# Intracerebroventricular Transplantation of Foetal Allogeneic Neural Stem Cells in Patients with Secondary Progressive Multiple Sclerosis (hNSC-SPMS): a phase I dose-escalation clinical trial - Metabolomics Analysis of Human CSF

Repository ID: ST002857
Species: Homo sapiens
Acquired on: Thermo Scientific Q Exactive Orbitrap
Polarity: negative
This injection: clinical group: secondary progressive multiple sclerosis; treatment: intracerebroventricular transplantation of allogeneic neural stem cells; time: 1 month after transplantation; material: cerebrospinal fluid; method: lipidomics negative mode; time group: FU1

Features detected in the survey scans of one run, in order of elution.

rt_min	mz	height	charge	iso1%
0.05	149.0459	8.9e3	-	-
0.05	172.0508	8.3e3	-	-
0.06	228.1352	7.1e3	-	-
0.08	242.1510	9.7e3	-	-
0.08	208.0976	8.0e3	-	-
0.08	257.2396	7.9e3	-	-
0.09	249.1439	9.5e3	-	-
0.09	166.9743	8.7e3	-	-
0.09	286.1313	7.9e3	-	-
0.10	244.1555	1.0e4	-	-
0.10	203.1185	7.7e3	-	-
0.10	221.1406	7.5e3	-	-
0.11	317.1621	9.5e3	-	-
0.11	169.0861	8.3e3	-	-
0.11	210.1325	7.9e3	-	-
0.11	237.1438	7.2e3	-	-
0.12	172.0620	1.0e4	-	-
0.12	289.1310	9.0e3	-	-
0.12	303.1466	9.0e3	-	-
0.12	290.1626	8.1e3	-	-
0.12	149.0598	7.3e3	-	-
0.12	271.1204	7.8e3	-	-
0.12	522.0837	7.6e3	-	-
0.12	197.0825	7.2e3	-	-
0.12	281.2490	7.1e3	-	-
0.13	237.9925	9.9e3	-	-
0.13	227.0219	9.0e3	-	-
0.13	324.1933	8.6e3	-	-
0.14	200.1733	8.6e3	-	-
0.14	181.0611	8.2e3	-	-
0.19	325.0658	9.6e4	-	-
0.22	462.6458	1.1e5	-	-
0.24	572.1127	8.8e4	-	-
0.26	262.9006	1.1e5	-	-
0.26	412.7573	1.1e5	-	-
0.26	573.1092	1.0e5	-	-
0.26	308.7939	1.0e5	-	-
0.26	508.7113	9.9e4	-	-
0.26	472.7128	9.9e4	-	-
0.26	666.5571	9.6e4	-	-
0.26	702.5510	9.6e4	-	-
0.28	506.7145	1.1e5	-	-
0.28	818.7792	1.1e5	-	-
0.28	636.7205	1.1e5	-	-
0.28	554.7178	1.1e5	-	-
0.28	540.7695	1.1e5	-	-
0.28	772.6054	1.0e5	-	-
0.28	532.9546	1.0e5	-	-
0.28	320.8842	1.0e5	-	-
0.28	712.6490	9.9e4	-	-
0.28	570.6898	9.3e4	-	-
0.28	436.8016	9.3e4	-	-
0.28	288.9423	8.8e4	-	-
0.28	378.8430	8.8e4	-	-
0.30	682.8129	1.1e5	-	-
0.30	536.7750	1.1e5	-	-
0.30	412.8443	1.1e5	-	-
0.30	842.8242	1.1e5	-	-
0.30	316.8071	1.1e5	-	-
0.30	578.7637	1.1e5	-	-
0.30	588.9423	1.0e5	-	-
0.30	367.0272	1.0e5	-	-
0.30	556.9991	9.7e4	-	-
0.30	449.0307	9.3e4	-	-
0.30	436.9140	9.2e4	-	-
0.30	354.9115	8.8e4	-	-
0.30	309.0688	8.3e4	-	-
0.32	600.9214	1.2e5	-	-
0.32	602.8093	1.1e5	-	-
0.32	391.0720	1.1e5	-	-
0.32	588.8586	1.1e5	-	-
0.32	314.8102	9.4e4	-	-
0.34	568.8950	1.1e5	-	-
0.34	282.8927	1.1e5	-	-
0.34	626.8538	1.1e5	-	-
0.34	832.9543	1.0e5	-	-
0.34	650.8990	1.0e5	-	-
0.34	544.8505	9.9e4	-	-
0.34	706.8601	7.7e4	-	-
0.34	486.8915	7.3e4	-	-
0.36	706.9686	1.1e5	-	-
0.36	566.9233	1.1e5	-	-
0.36	320.9972	1.1e5	-	-
0.36	984.9277	9.6e4	-	-
0.36	524.9963	9.6e4	-	-
0.36	902.9254	9.5e4	-	-
0.36	624.8826	9.0e4	-	-
0.36	730.9312	8.7e4	-	-
0.36	674.9431	8.6e4	-	-
0.36	731.0128	8.0e4	-	-
0.36	592.9397	7.3e4	-	-
0.36	209.0040	7.0e4	-	-
0.36	836.9462	6.4e4	-	-
0.36	812.9394	6.3e4	-	-
0.36	430.9697	5.8e4	-	-
0.38	680.9585	1.1e5	-	-
0.38	508.9650	1.1e5	-	-
0.38	442.9929	1.0e5	-	-
0.38	738.9179	1.0e5	-	-
0.38	598.9555	9.7e4	-	-
0.38	762.9627	9.2e4	-	-
0.38	127.0001	9.1e4	-	-
0.38	844.9652	8.1e4	-	-
0.38	754.9774	7.7e4	-	-
0.38	262.9294	7.7e4	-	-
0.38	926.9689	7.1e4	-	-
0.38	360.9902	6.7e4	-	-
0.38	516.9519	6.5e4	-	-
0.38	224.9336	6.5e4	-	-
0.38	630.9605	4.9e4	-	-
0.38	402.9171	4.5e4	-	-
0.40	426.9613	8.9e4	-	-
0.40	227.1011	7.5e4	-	-
0.40	204.9702	6.1e4	-	-
0.40	344.9586	5.9e4	-	-
0.40	204.1139	5.8e4	-	-
0.40	208.1086	5.4e4	-	-
0.40	202.0981	5.3e4	-	-
0.40	206.0930	5.0e4	-	-
0.40	229.1093	4.1e4	-	-
0.40	262.9554	3.7e4	-	-
0.40	352.9460	3.6e4	-	-
0.41	224.0316	8.3e4	-	-
0.41	173.1036	5.9e4	-	-
0.41	191.0820	4.9e4	-	-
0.41	255.1076	4.5e4	-	-
0.41	478.9746	4.4e4	-	-
0.41	246.1249	3.4e4	-	-
0.41	480.9852	3.2e4	-	-
0.41	405.0244	2.7e4	-	-
0.41	635.0024	2.6e4	-	-
0.43	145.0972	6.7e4	-	-
0.43	381.0095	6.3e4	-	-
0.43	529.0379	5.7e4	-	-
0.43	463.0126	5.0e4	-	-
0.43	205.1089	4.5e4	-	-
0.43	481.9831	4.0e4	-	-
0.43	263.0955	3.6e4	-	-
0.43	470.9974	3.0e4	-	-
0.43	262.0977	2.8e4	-	-
0.43	302.9169	1.6e4	-	-
0.43	211.9289	1.6e4	-	-
0.44	258.9842	2.8e4	-	-
0.44	173.0825	2.1e4	-	-
0.44	191.0191	1.9e4	-	-
0.44	221.1042	1.8e4	-	-
0.44	399.9798	3.2e4	-	-
0.44	398.9816	2.4e4	-	-
0.45	220.1090	4.6e4	-	-
0.45	174.0665	3.7e4	-	-
0.45	366.0338	3.0e4	-	-
0.45	231.0903	2.8e4	-	-
0.45	300.0257	2.5e4	-	-
0.45	241.1095	1.5e4	-	-
0.46	222.1244	6.8e4	-	-
0.46	151.0503	4.1e4	-	-
0.46	317.9768	3.1e4	-	-
0.46	171.0669	2.9e4	-	-
0.46	236.1041	2.0e4	-	-
0.46	259.0828	2.0e4	-	-
0.46	201.0776	1.6e4	-	-
0.46	270.0788	1.6e4	-	-
0.46	176.0822	8.1e4	-	-
0.46	167.0817	7.0e4	-	-
0.46	166.0977	4.5e4	-	-
0.46	147.0554	3.6e4	-	-
0.46	176.9801	3.4e4	-	-
0.46	261.1358	3.2e4	-	-
0.46	192.9580	2.6e4	-	-
0.46	243.1251	2.6e4	-	-
0.46	179.0930	2.5e4	-	-
0.46	175.0617	2.1e4	-	-
0.46	189.1026	2.1e4	-	-
0.46	134.0348	2.0e4	-	-
0.46	240.1354	1.7e4	-	-
0.46	251.1514	1.6e4	-	-
0.47	266.1512	2.7e4	-	-
0.47	178.9775	1.8e4	-	-
0.47	156.0558	1.7e4	-	-
0.47	246.1014	1.4e4	-	-
0.48	207.0883	1.5e4	-	-
0.49	217.1091	4.5e4	-	-
0.49	193.1089	2.8e4	-	-
0.49	258.1249	1.4e4	-	-
0.49	291.1468	1.2e4	-	-
0.50	275.1517	3.1e4	-	-
0.50	217.0980	1.3e4	-	-
0.50	324.1932	1.0e4	-	-
0.51	189.1239	1.3e4	-	-
0.51	276.1357	1.2e4	-	-
0.51	191.1283	9.1e3	-	-
0.52	194.0929	4.5e4	-	-
0.52	285.0264	3.3e4	-	-
0.52	316.9790	2.2e4	-	-
0.52	337.2365	1.3e4	-	-
0.52	288.1469	1.2e4	-	-
0.52	198.0774	1.0e4	-	-
0.52	225.0617	1.0e5	-	-
0.52	299.0065	8.5e4	-	-
0.52	150.9879	7.7e4	-	-
0.52	209.0667	3.9e4	-	-
0.52	284.0302	3.6e4	-	-
0.52	212.1037	3.2e4	-	-
0.52	173.0712	2.8e4	-	-
0.52	165.2612	1.8e4	-	-
0.52	168.0364	1.3e4	-	-
0.52	247.0440	1.3e4	-	-
0.52	326.9263	1.3e4	-	-
0.52	244.1093	1.2e4	-	-
0.52	242.2207	1.1e4	-	-
0.52	310.9314	1.1e4	-	-
0.52	294.1463	1.1e4	-	-
0.52	226.0612	1.0e4	-	-
0.53	179.0818	5.5e4	-	-
0.53	203.0933	4.1e4	-	-
0.53	133.0396	2.6e4	-	-
0.53	152.9672	2.2e4	-	-
0.53	276.1718	1.4e4	-	-
0.53	203.0821	9.9e3	-	-
0.53	308.1983	9.8e3	-	-
0.53	316.1779	8.6e3	-	-
0.54	224.0321	6.3e4	-	-
0.54	242.0379	3.5e4	-	-
0.54	257.1407	1.0e4	-	-
0.55	227.0219	1.6e4	-	-
0.55	265.1309	1.1e4	-	-
0.55	351.0163	8.1e3	-	-
0.55	305.0315	5.7e4	-	-
0.55	250.1197	3.0e4	-	-
0.55	247.0314	2.7e4	-	-
0.55	243.0358	2.5e4	-	-
0.55	143.9904	1.5e4	-	-
0.55	191.1013	1.2e4	-	-
0.55	200.0930	9.2e3	-	-
0.56	140.0707	7.3e4	-	-
0.56	160.0507	1.7e4	-	-
0.56	279.1718	1.5e4	-	-
0.56	230.1044	1.4e4	-	-
0.56	200.1287	1.4e4	-	-
0.56	226.1084	9.9e3	-	-
0.56	158.0352	9.3e3	-	-
0.56	230.1299	8.8e3	-	-
0.58	181.0351	3.9e4	-	-
0.58	226.0288	1.3e4	-	-
0.58	279.1466	1.3e4	-	-
0.58	277.1310	1.0e4	-	-
0.58	183.0667	9.4e3	-	-
0.58	274.1315	1.0e4	-	-
0.60	290.1516	1.3e4	-	-
0.60	163.0505	8.8e3	-	-
0.61	199.0978	8.7e3	-	-
0.61	223.1279	7.8e3	-	-
0.62	183.1132	9.9e4	-	-
0.62	169.0974	6.3e4	-	-
0.62	184.0972	3.6e4	-	-
0.62	170.0716	1.2e4	-	-
0.62	218.1044	1.1e4	-	-
0.62	231.1137	1.1e4	-	-
0.62	308.1983	1.0e4	-	-
0.62	164.0901	9.1e3	-	-
0.62	341.2083	8.3e3	-	-
0.62	203.1185	7.3e3	-	-
0.63	322.1776	1.5e4	-	-
0.63	227.0937	1.5e4	-	-
0.63	320.1982	1.1e4	-	-
0.63	246.1356	9.1e3	-	-
0.63	136.0393	9.0e3	-	-
0.63	182.1009	9.0e3	-	-
0.63	172.0872	8.0e3	-	-
0.63	144.0655	2.1e4	-	-
0.63	269.0133	1.4e4	-	-
0.63	244.1554	8.9e3	-	-
0.63	524.1360	8.3e3	-	-
0.64	157.0511	2.2e4	-	-
0.64	190.0616	9.8e3	-	-
0.64	285.1360	9.4e3	-	-
0.64	338.9989	9.4e3	-	-
0.64	225.1355	9.3e3	-	-
0.64	173.1176	8.8e3	-	-
0.64	133.0760	8.6e3	-	-
0.65	228.1142	1.2e4	-	-
0.65	319.1778	9.1e3	-	-
0.66	299.1514	9.0e3	-	-
0.66	226.0287	8.8e3	-	-
0.66	229.1191	8.6e3	-	-
0.67	237.1242	2.4e4	-	-
0.67	207.0772	9.7e3	-	-
0.67	230.0934	9.2e3	-	-
0.67	303.1829	9.0e3	-	-
0.68	237.1357	2.3e4	-	-
0.68	164.8946	3.2e4	-	-
0.68	150.0744	9.9e3	-	-
0.68	251.1151	7.9e3	-	-
0.69	270.2159	9.6e3	-	-
0.69	281.2489	9.4e3	-	-
0.69	149.0598	7.9e3	-	-
0.70	159.8929	5.0e4	-	-
0.70	154.0976	2.9e4	-	-
0.70	154.1058	1.1e4	-	-
0.70	187.1081	1.0e4	-	-
0.70	249.1439	7.8e3	-	-
0.71	152.0819	2.8e4	-	-
0.71	131.0353	1.6e4	-	-
0.71	242.2207	1.2e4	-	-
0.71	187.0618	1.1e4	-	-
0.71	255.1251	1.0e4	-	-
0.71	261.1450	7.0e3	-	-
0.72	216.1138	2.4e4	-	-
0.72	271.1666	1.1e4	-	-
0.72	237.1437	1.0e4	-	-
0.72	163.0504	9.4e3	-	-
0.72	177.0856	7.1e3	-	-
0.72	232.1202	1.2e4	-	-
0.72	222.0883	1.0e4	-	-
0.72	201.1241	9.2e3	-	-
0.72	200.9032	9.2e3	-	-
0.72	135.0440	9.1e3	-	-
0.72	130.0862	8.5e3	-	-
0.73	158.8922	3.1e4	-	-
0.73	203.1185	7.9e3	-	-
0.74	265.1310	1.2e4	-	-
0.74	146.0350	8.5e3	-	-
0.75	186.0776	1.0e4	-	-
0.75	218.9989	8.6e3	-	-
0.75	327.1930	8.5e3	-	-
0.76	151.0867	6.0e4	-	-
0.76	264.9522	1.8e4	-	-
0.76	232.1553	9.1e3	-	-
0.76	182.1009	8.7e3	-	-
0.76	345.0350	7.4e3	-	-
0.77	164.0821	1.1e5	1	10
0.77	238.8701	1.1e4	-	-
0.77	316.1780	8.4e3	-	-
0.77	321.1934	7.0e3	-	-
0.78	307.1779	9.5e3	-	-
0.78	208.0975	9.4e3	-	-
0.78	172.0508	8.7e3	-	-
0.78	192.9581	8.9e3	-	-
0.78	189.0664	8.8e3	-	-
0.79	156.8939	4.4e4	-	-
0.79	192.0772	2.7e4	-	-
0.79	145.0510	1.8e4	-	-
0.79	244.1093	1.3e4	-	-
0.79	242.1510	7.2e3	-	-
0.80	161.8932	3.1e4	-	-
0.80	276.1467	1.1e4	-	-
0.80	277.1310	8.8e3	-	-
0.80	216.0889	8.6e3	-	-
0.80	156.0769	8.3e3	-	-
0.80	162.8926	7.2e4	-	-
0.80	238.1558	2.5e4	-	-
0.80	242.1045	1.0e4	-	-
0.80	210.0880	1.0e4	-	-
0.80	277.1561	9.9e3	-	-
0.80	213.0779	9.9e3	-	-
0.80	274.1314	9.5e3	-	-
0.80	303.1466	8.5e3	-	-
0.80	204.1237	8.4e3	-	-
0.80	318.1826	7.4e3	-	-
0.81	149.0710	9.6e4	-	-
0.81	159.0668	2.6e4	-	-
0.81	262.1200	1.2e4	-	-
0.81	172.0873	1.0e4	-	-
0.81	268.1206	9.4e3	-	-
0.81	524.1359	8.0e3	-	-
0.82	198.9049	1.4e4	-	-
0.82	201.1029	1.0e4	-	-
0.82	244.1554	1.0e4	-	-
0.82	158.0352	9.8e3	-	-
0.82	133.0508	9.1e3	-	-
0.82	222.0883	9.1e3	-	-
0.82	498.0933	8.7e3	-	-
0.82	206.9057	1.1e4	-	-
0.82	252.1719	1.0e4	-	-
0.82	595.1215	8.9e3	-	-
0.82	169.0862	8.9e3	-	-
0.82	237.9927	8.2e3	-	-
0.83	212.1403	1.4e4	-	-
0.83	281.2490	9.2e3	-	-
0.83	251.1152	8.9e3	-	-
0.83	225.1355	8.5e3	-	-
0.83	245.1297	8.3e3	-	-
0.83	151.0605	7.9e3	-	-
0.84	127.0865	4.5e4	-	-
0.84	194.1294	1.2e4	-	-
0.85	142.0400	1.1e4	-	-
0.85	253.1197	1.0e4	-	-
0.85	319.1778	9.9e3	-	-
0.85	202.1444	6.8e3	-	-
0.85	142.0500	8.7e3	-	-
0.85	230.0935	8.5e3	-	-
0.86	160.8918	5.3e4	-	-
0.86	158.0714	1.5e4	-	-
0.86	178.0868	1.1e4	-	-
0.86	291.1830	1.0e4	-	-
0.86	301.0603	1.0e4	-	-
0.86	183.0668	9.5e3	-	-
0.86	177.9675	9.4e3	-	-
0.86	189.0664	9.1e3	-	-
0.87	177.0771	3.8e4	-	-
